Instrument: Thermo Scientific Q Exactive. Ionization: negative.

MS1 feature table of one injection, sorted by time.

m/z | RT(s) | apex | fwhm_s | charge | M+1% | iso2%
413.170 | 456 | 5.1e4 | 17 | - | - | -
321.087 | 456 | 1.7e5 | 15 | - | - | -
123.858 | 456 | 6.8e4 | 7 | - | - | -
189.040 | 456 | 4.8e4 | 27 | - | - | -
235.992 | 456 | 4.2e4 | 11 | - | - | -
288.066 | 456 | 4.0e4 | 12 | - | - | -
330.054 | 456 | 3.9e4 | 21 | - | - | -
83.001 | 456 | 3.8e4 | 4 | - | - | -
71.014 | 457 | 2.8e5 | 15 | - | - | -
159.011 | 457 | 5.0e4 | 11 | - | - | -
125.950 | 457 | 4.1e4 | 18 | - | - | -
279.035 | 457 | 7.8e4 | 8 | - | - | -
307.076 | 457 | 5.9e4 | 14 | - | - | -
635.143 | 457 | 5.6e4 | 11 | - | - | -
679.106 | 457 | 4.7e4 | 9 | - | - | -
344.032 | 457 | 4.0e4 | 15 | - | - | -
353.149 | 457 | 3.7e4 | 26 | - | - | -
299.202 | 457 | 3.2e4 | 137 | - | - | -
141.071 | 458 | 3.3e5 | 9 | 1 | 5 | -
179.038 | 458 | 1.7e5 | 34 | - | - | -
236.988 | 458 | 1.5e5 | 11 | - | - | -
79.957 | 458 | 1.3e5 | 34 | - | - | -
307.074 | 458 | 7.1e4 | 12 | - | - | -
613.160 | 458 | 5.2e4 | 8 | - | - | -
404.044 | 458 | 3.4e4 | 18 | - | - | -
305.045 | 458 | 3.3e4 | 15 | - | - | -
217.992 | 458 | 3.1e4 | 12 | - | - | -
272.089 | 458 | 1.9e5 | 14 | - | - | -
72.993 | 458 | 1.3e5 | 16 | - | - | -
410.062 | 458 | 9.7e4 | 17 | 2 | 33 | -
95.952 | 458 | 9.1e4 | 24 | - | - | -
432.043 | 458 | 7.1e4 | 18 | - | - | -
224.068 | 458 | 4.7e4 | 13 | - | - | -
350.040 | 459 | 1.8e5 | 20 | - | - | -
372.022 | 459 | 4.9e4 | 20 | - | - | -
289.129 | 459 | 4.3e4 | 165 | - | - | -
140.963 | 460 | 2.4e5 | 6 | - | - | -
118.014 | 460 | 7.7e4 | 13 | - | - | -
100.004 | 460 | 7.2e4 | 52 | - | - | -
196.073 | 460 | 3.5e4 | 90 | - | - | -
301.217 | 460 | 3.3e4 | 58 | - | - | -
111.947 | 463 | 3.5e4 | 28 | - | - | -
140.964 | 463 | 3.3e5 | 15 | 1 | 5 | -
83.001 | 464 | 4.8e4 | 14 | - | - | -
141.070 | 466 | 3.1e5 | 4 | - | - | -
133.033 | 466 | 4.2e4 | 18 | - | - | -
243.010 | 467 | 6.1e4 | 196 | - | - | -
88.040 | 467 | 1.0e5 | 34 | - | - | -
125.946 | 467 | 5.6e4 | 4 | - | - | -
123.859 | 467 | 5.6e4 | 4 | - | - | -
125.855 | 467 | 4.4e4 | 4 | - | - | -
83.001 | 467 | 3.4e4 | 4 | - | - | -
141.071 | 470 | 3.1e5 | 5 | 1 | 5 | -
123.946 | 470 | 8.2e4 | 8 | - | - | -
267.066 | 470 | 3.2e4 | 7 | - | - | -
140.963 | 470 | 2.8e5 | 5 | - | - | -
125.855 | 471 | 6.3e4 | 14 | - | - | -
123.858 | 472 | 8.1e4 | 13 | - | - | -
125.945 | 473 | 6.1e4 | 27 | - | - | -
141.071 | 475 | 3.2e5 | 5 | 1 | 5 | -
142.051 | 475 | 4.8e4 | 34 | - | - | -
221.801 | 475 | 2.0e5 | 44 | - | - | -
123.946 | 475 | 7.9e4 | 18 | - | - | -
83.049 | 475 | 5.0e4 | 31 | - | - | -
182.044 | 477 | 5.5e4 | 10 | - | - | -
140.964 | 477 | 2.5e5 | 5 | - | - | -
159.869 | 478 | 5.4e4 | 46 | - | - | -
112.041 | 479 | 1.1e5 | 53 | - | - | -
157.872 | 480 | 1.3e5 | 43 | - | - | -
125.854 | 480 | 5.5e4 | 11 | - | - | -
155.874 | 481 | 3.5e5 | 50 | - | - | -
133.064 | 481 | 4.4e4 | 13 | - | - | -
101.981 | 481 | 3.4e4 | 47 | - | - | -
204.971 | 482 | 1.4e5 | 39 | - | - | -
141.072 | 482 | 9.9e4 | 4 | - | - | -
394.136 | 482 | 3.5e4 | 7 | - | - | -
140.963 | 484 | 3.0e5 | 2 | - | - | -
123.857 | 484 | 6.1e4 | 5 | - | - | -
286.974 | 485 | 6.0e4 | 78 | - | - | -
162.960 | 485 | 3.8e4 | 43 | - | - | -
228.932 | 485 | 3.1e4 | 38 | - | - | -
143.991 | 489 | 1.4e5 | 89 | - | - | -
185.155 | 489 | 3.8e4 | 129 | - | - | -
157.871 | 489 | 7.3e4 | 48 | - | - | -
217.108 | 489 | 4.0e4 | 5 | - | - | -
606.074 | 490 | 1.9e5 | 10 | 1 | 22 | -
293.176 | 490 | 9.2e4 | 185 | - | - | -
219.563 | 490 | 6.4e4 | 7 | - | - | -
238.877 | 490 | 5.2e4 | 50 | - | - | -
270.942 | 490 | 5.0e4 | 39 | - | - | -
140.964 | 491 | 3.5e5 | 5 | - | - | -
123.858 | 491 | 8.3e4 | 15 | - | - | -
125.855 | 491 | 6.7e4 | 22 | - | - | -
628.056 | 491 | 3.2e4 | 9 | - | - | -
302.534 | 491 | 7.2e4 | 8 | - | - | -
83.001 | 491 | 5.7e4 | 33 | - | - | -
382.551 | 493 | 3.5e5 | 8 | - | - | -
141.071 | 493 | 3.4e5 | 5 | - | - | -
226.802 | 493 | 9.2e4 | 49 | - | - | -
123.947 | 493 | 8.0e4 | 22 | - | - | -
125.945 | 493 | 6.1e4 | 22 | - | - | -
83.049 | 493 | 5.4e4 | 22 | - | - | -
383.052 | 494 | 7.3e4 | 8 | - | - | -
242.176 | 495 | 8.7e4 | 126 | - | - | -
233.103 | 495 | 6.7e4 | 166 | - | - | -
245.845 | 495 | 5.7e4 | 30 | - | - | -
247.843 | 495 | 5.3e4 | 33 | - | - | -
303.145 | 495 | 3.2e4 | 116 | - | - | -
140.963 | 495 | 3.6e5 | 3 | 1 | 5 | -
223.798 | 495 | 2.0e5 | 44 | - | - | -
246.981 | 495 | 1.4e5 | 86 | - | - | -
217.836 | 495 | 1.2e5 | 138 | - | - | -
243.028 | 495 | 5.5e4 | 7 | - | - | -
182.922 | 495 | 4.5e4 | 15 | - | - | -
225.796 | 496 | 1.1e5 | 46 | - | - | -
245.103 | 497 | 6.5e4 | 48 | - | - | -
403.556 | 497 | 2.7e5 | 7 | 2 | 25 | -
413.124 | 497 | 8.6e4 | 5 | - | - | -
206.058 | 497 | 8.1e4 | 5 | - | - | -
123.858 | 497 | 7.7e4 | 9 | - | - | -
125.855 | 497 | 5.9e4 | 9 | - | - | -
217.108 | 497 | 5.2e4 | 8 | - | - | -
328.984 | 497 | 4.4e4 | 39 | - | - | -
176.984 | 497 | 3.4e4 | 65 | - | - | -
304.115 | 498 | 1.2e5 | 8 | 1 | 17 | -
138.860 | 498 | 3.3e4 | 45 | - | - | -
253.086 | 498 | 3.2e4 | 9 | - | - | -
335.065 | 499 | 7.8e4 | 9 | - | - | -
236.879 | 500 | 6.0e4 | 39 | - | - | -
182.922 | 500 | 4.9e4 | 11 | - | - | -
203.067 | 500 | 3.3e4 | 7 | - | - | -
140.964 | 500 | 3.7e5 | 15 | - | - | -
180.924 | 500 | 1.5e5 | 34 | - | - | -
120.987 | 500 | 3.1e4 | 61 | - | - | -
291.145 | 501 | 5.3e4 | 104 | - | - | -
270.003 | 501 | 1.8e5 | 59 | - | - | -
141.071 | 502 | 3.5e5 | 15 | - | - | -
224.804 | 502 | 2.0e5 | 52 | - | - | -
118.030 | 502 | 3.2e4 | 155 | - | - | -
271.999 | 503 | 7.4e4 | 56 | - | - | -
178.815 | 503 | 3.2e4 | 40 | - | - | -
240.938 | 503 | 3.4e4 | 10 | - | - | -
98.956 | 504 | 3.4e5 | 7 | - | - | -
134.866 | 504 | 2.2e5 | 56 | - | - | -
282.948 | 504 | 1.1e5 | 9 | - | - | -
98.964 | 504 | 6.7e4 | 6 | - | - | -
136.862 | 504 | 6.2e4 | 44 | - | - | -
83.050 | 504 | 3.2e4 | 28 | - | - | -
200.945 | 504 | 2.6e5 | 8 | - | - | -
136.863 | 504 | 2.0e5 | 45 | - | - | -
178.963 | 504 | 1.7e5 | 7 | - | - | -
216.909 | 504 | 1.1e5 | 4 | - | - | -
118.942 | 504 | 8.1e4 | 7 | - | - | -
260.873 | 504 | 7.7e4 | 6 | - | - | -
97.960 | 504 | 6.4e4 | 5 | - | - | -
238.891 | 504 | 6.3e4 | 5 | - | - | -
194.928 | 504 | 5.3e4 | 5 | - | - | -
276.931 | 504 | 3.8e4 | 12 | - | - | -
149.945 | 505 | 3.1e5 | 59 | - | - | -
151.026 | 505 | 7.5e4 | 55 | - | - | -
83.050 | 505 | 3.3e4 | 11 | - | - | -
141.071 | 506 | 3.4e5 | 4 | - | - | -
110.985 | 507 | 2.7e5 | 10 | - | - | -
78.959 | 507 | 2.5e5 | 15 | - | - | -
189.052 | 507 | 5.8e4 | 7 | - | - | -
217.108 | 507 | 5.5e4 | 41 | - | - | -
613.140 | 507 | 4.0e4 | 7 | - | - | -
121.072 | 509 | 3.1e4 | 55 | - | - | -
103.957 | 509 | 2.1e5 | 59 | - | - | -
105.955 | 509 | 1.0e5 | 50 | - | - | -
140.963 | 511 | 3.2e5 | 3 | - | - | -
141.071 | 512 | 3.3e5 | 3 | - | - | -
179.038 | 512 | 1.8e5 | 73 | - | - | -
106.041 | 512 | 1.4e5 | 92 | - | - | -
92.025 | 513 | 6.0e4 | 73 | - | - | -
383.052 | 515 | 1.9e5 | 7 | - | - | -
766.108 | 515 | 4.3e4 | 7 | - | - | -
175.025 | 515 | 6.9e4 | 6 | - | - | -
393.542 | 515 | 3.8e4 | 7 | - | - | -
120.021 | 515 | 3.1e4 | 83 | - | - | -
140.964 | 516 | 3.0e5 | 3 | - | - | -
219.563 | 517 | 9.5e4 | 6 | 2 | 25 | -
302.534 | 517 | 1.1e5 | 6 | - | - | -
440.133 | 517 | 4.1e4 | 5 | - | - | -
125.946 | 517 | 4.0e4 | 9 | - | - | -
171.006 | 518 | 3.3e5 | 9 | - | - | -
174.016 | 518 | 3.1e5 | 9 | - | - | -
628.056 | 518 | 5.7e4 | 6 | - | - | -
140.963 | 519 | 3.2e5 | 5 | 1 | 5 | -
218.006 | 519 | 1.5e5 | 54 | - | - | -
540.054 | 523 | 1.6e5 | 9 | 1 | 17 | -
744.105 | 523 | 5.5e4 | 10 | - | - | -
217.072 | 523 | 5.8e4 | 12 | - | - | -
684.084 | 524 | 3.7e4 | 9 | - | - | -
140.964 | 526 | 3.1e5 | 6 | - | - | -
203.056 | 526 | 7.1e4 | 48 | - | - | -
148.907 | 527 | 1.4e5 | 13 | - | - | -
203.023 | 527 | 8.8e4 | 59 | - | - | -
118.927 | 527 | 3.7e4 | 7 | - | - | -
123.947 | 528 | 3.5e4 | 16 | - | - | -
